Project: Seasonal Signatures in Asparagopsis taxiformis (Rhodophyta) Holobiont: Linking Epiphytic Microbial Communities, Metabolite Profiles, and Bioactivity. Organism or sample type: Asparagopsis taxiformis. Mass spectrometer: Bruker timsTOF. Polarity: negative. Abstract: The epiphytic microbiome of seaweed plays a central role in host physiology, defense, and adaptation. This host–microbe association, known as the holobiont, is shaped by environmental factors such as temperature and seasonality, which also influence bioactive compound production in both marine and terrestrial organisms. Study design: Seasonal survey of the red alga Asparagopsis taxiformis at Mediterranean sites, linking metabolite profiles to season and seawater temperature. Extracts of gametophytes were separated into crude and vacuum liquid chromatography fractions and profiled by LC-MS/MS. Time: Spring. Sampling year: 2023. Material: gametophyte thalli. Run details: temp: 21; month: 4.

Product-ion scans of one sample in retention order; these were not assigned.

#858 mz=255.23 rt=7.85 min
255.23,100

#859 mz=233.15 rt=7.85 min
233.15,100

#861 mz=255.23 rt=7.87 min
255.23,100

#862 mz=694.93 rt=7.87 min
126.90,21
541.06,7
543.05,7
575.03,8
577.03,9
613.01,20
615.01,21
656.95,8
658.95,13
692.93,46
694.94,100

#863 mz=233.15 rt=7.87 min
233.16,100

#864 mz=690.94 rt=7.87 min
126.91,100
284.26,33
575.04,28
611.02,41
613.00,39
656.95,23
690.94,84

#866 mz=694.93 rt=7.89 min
126.91,40
541.06,12
577.03,11
577.04,12
579.02,11
613.01,27
615.01,21
622.98,11
656.96,14
659.97,10
692.91,21
692.94,42
693.40,11
694.94,100

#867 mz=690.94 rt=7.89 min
126.90,100
505.08,20
575.04,27
654.97,21
654.97,21
690.95,54

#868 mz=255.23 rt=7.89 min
255.23,100

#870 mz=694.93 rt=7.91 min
111.08,9
126.90,29
613.01,10
659.96,12
692.94,34
694.90,10
694.93,100

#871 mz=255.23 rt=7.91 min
255.23,100

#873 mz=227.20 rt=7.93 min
217.02,8
227.20,100

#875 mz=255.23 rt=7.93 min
253.20,18
255.23,100

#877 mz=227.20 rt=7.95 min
227.20,100

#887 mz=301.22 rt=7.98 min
255.24,84
301.21,100

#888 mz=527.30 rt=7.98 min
525.33,100

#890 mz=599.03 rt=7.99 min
126.91,87
149.02,41
253.09,55
303.23,100
305.25,96
337.23,51
527.08,54
563.06,59
565.04,47
599.01,58
599.04,90

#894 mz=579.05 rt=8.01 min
114.93,22
433.15,23
469.12,24
471.12,20
505.10,64
507.10,62
509.09,18
541.08,33
542.08,32
543.07,100
544.08,15
545.07,35
577.05,21
579.05,93

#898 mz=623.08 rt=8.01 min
126.91,44
515.15,14
549.13,34
551.13,11
585.10,20
587.10,56
621.06,14
621.09,14
623.08,100

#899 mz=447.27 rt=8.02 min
126.90,46
287.13,43
329.29,42
447.28,100

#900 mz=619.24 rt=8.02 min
126.91,100
127.00,6
549.13,5
585.11,9

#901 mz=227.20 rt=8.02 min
227.20,100
227.33,4

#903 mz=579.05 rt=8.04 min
114.93,44
126.91,38
468.81,20
469.12,51
471.12,34
505.10,79
506.10,25
507.09,80
541.08,60
542.08,38
543.07,89
544.08,22
545.08,32
579.05,100

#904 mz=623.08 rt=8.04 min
126.90,31
220.02,19
513.15,27
551.12,29
553.12,19
585.10,32
589.10,28
621.08,27
623.08,100

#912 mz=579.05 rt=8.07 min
114.93,26
469.12,26
505.10,22
507.10,41
541.07,19
543.07,100
577.03,15
577.05,32
579.05,44

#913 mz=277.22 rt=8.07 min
277.22,100

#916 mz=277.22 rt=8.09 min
126.90,32
277.22,100

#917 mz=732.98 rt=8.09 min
126.90,57
170.88,14
605.06,17
697.01,15
730.98,26
732.98,100

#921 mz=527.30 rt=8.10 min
126.90,100
527.34,78

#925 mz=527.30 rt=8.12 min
126.91,100
527.33,85

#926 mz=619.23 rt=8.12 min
126.90,100
127.00,2

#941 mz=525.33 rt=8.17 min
103.88,8
525.33,100

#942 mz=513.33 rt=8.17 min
113.02,9
120.04,9
126.90,23
161.05,10
235.08,31
335.26,8
513.32,100

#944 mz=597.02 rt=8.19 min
126.90,7
147.12,8
155.04,7
559.04,11
561.04,25
563.03,14
595.02,16
597.02,100

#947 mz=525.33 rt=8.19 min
525.32,100

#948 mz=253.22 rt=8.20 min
178.96,26
253.22,100

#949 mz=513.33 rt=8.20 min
126.91,9
133.05,9
157.05,12
275.07,19
441.24,8
513.33,100

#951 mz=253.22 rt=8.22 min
252.72,7
253.22,100

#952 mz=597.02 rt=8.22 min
126.90,23
140.01,10
359.03,12
559.04,16
560.04,10
561.04,32
563.04,12
595.01,11
595.36,10
597.02,100
597.38,11

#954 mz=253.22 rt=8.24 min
253.22,100

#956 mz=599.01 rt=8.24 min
126.90,23
304.24,12
563.04,26
597.02,30
599.01,100

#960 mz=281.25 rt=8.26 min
281.25,100

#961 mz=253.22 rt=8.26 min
253.22,100

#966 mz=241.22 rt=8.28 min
112.99,23
241.22,100

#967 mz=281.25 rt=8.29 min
281.25,100

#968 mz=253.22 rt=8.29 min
221.07,5
253.22,100

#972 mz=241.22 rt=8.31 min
241.22,100

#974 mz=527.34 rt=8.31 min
116.93,15
126.90,6
467.23,6
493.30,12
525.33,8
527.34,100

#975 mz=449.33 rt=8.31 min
126.91,14
449.33,100

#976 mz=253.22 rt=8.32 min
253.22,100

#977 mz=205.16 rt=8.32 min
205.16,100

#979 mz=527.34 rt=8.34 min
116.93,11
126.90,5
493.30,10
525.73,4
527.34,100

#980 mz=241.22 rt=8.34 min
241.22,100

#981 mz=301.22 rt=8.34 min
241.22,64
254.22,16
301.22,100

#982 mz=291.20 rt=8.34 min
291.20,100

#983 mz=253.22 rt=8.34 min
235.20,5
253.22,100

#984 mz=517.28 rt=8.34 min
103.99,31
126.91,29
253.09,43
281.25,89
481.30,100
482.30,54

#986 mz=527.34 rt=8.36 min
126.91,11
469.33,7
493.30,18
525.32,13
527.34,100

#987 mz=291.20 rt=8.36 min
291.19,100

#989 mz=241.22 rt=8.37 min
241.22,100

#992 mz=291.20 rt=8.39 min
291.20,100

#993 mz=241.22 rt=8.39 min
223.07,16
241.22,100

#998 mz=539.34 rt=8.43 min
126.91,11
256.24,10
539.34,100

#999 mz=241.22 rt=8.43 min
241.22,100

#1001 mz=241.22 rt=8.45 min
146.32,3
241.22,100

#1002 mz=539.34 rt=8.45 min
126.91,18
255.24,17
256.24,13
539.30,9
539.34,100

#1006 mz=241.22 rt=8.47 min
241.22,100

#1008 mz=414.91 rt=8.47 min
126.90,100
414.91,77
415.06,14

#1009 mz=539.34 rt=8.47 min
126.90,30
539.34,100

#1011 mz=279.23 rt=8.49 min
279.23,100

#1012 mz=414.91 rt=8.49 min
126.91,88
414.91,100

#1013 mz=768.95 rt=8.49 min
126.90,69
611.03,11
641.04,7
643.04,9
730.98,7
732.98,18
733.97,11
766.96,33
768.96,100

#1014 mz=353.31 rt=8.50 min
351.29,6
353.31,100

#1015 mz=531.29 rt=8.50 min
126.91,24
233.01,7
473.39,16
495.31,100
496.32,18

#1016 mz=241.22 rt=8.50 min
241.22,100

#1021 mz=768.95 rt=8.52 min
126.91,45
639.04,8
641.05,15
643.04,11
730.98,9
766.96,28
768.96,100

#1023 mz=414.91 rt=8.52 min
126.90,100
414.91,78

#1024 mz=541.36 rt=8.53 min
126.90,10
541.36,100

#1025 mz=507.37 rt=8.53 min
507.31,18
507.37,100

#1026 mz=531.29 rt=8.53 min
126.90,32
295.27,14
473.39,65
495.31,100
496.32,19
497.32,21

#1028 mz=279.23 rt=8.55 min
237.09,4
279.23,100

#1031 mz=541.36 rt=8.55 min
126.91,13
301.22,9
454.33,9
541.36,100

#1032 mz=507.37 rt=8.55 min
225.15,27
507.32,25
507.37,100

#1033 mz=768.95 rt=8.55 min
126.91,100
242.22,15
732.97,17
766.95,22
768.95,70

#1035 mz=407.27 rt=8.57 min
323.23,13
389.26,100
390.26,24
391.25,18
407.26,23

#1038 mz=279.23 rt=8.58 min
275.96,5
279.23,100

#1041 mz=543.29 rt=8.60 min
126.91,20
467.23,16
507.31,100
508.31,25

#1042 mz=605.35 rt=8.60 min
111.01,34
126.91,15
139.00,19
170.84,17
171.03,19
253.09,19
281.25,100
282.25,33
301.22,39

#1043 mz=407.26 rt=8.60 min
389.25,100
390.26,48
391.24,20
407.27,59

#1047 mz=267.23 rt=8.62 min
267.23,100

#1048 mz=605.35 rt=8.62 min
111.01,15
126.90,12
157.01,14
281.25,100
301.22,17
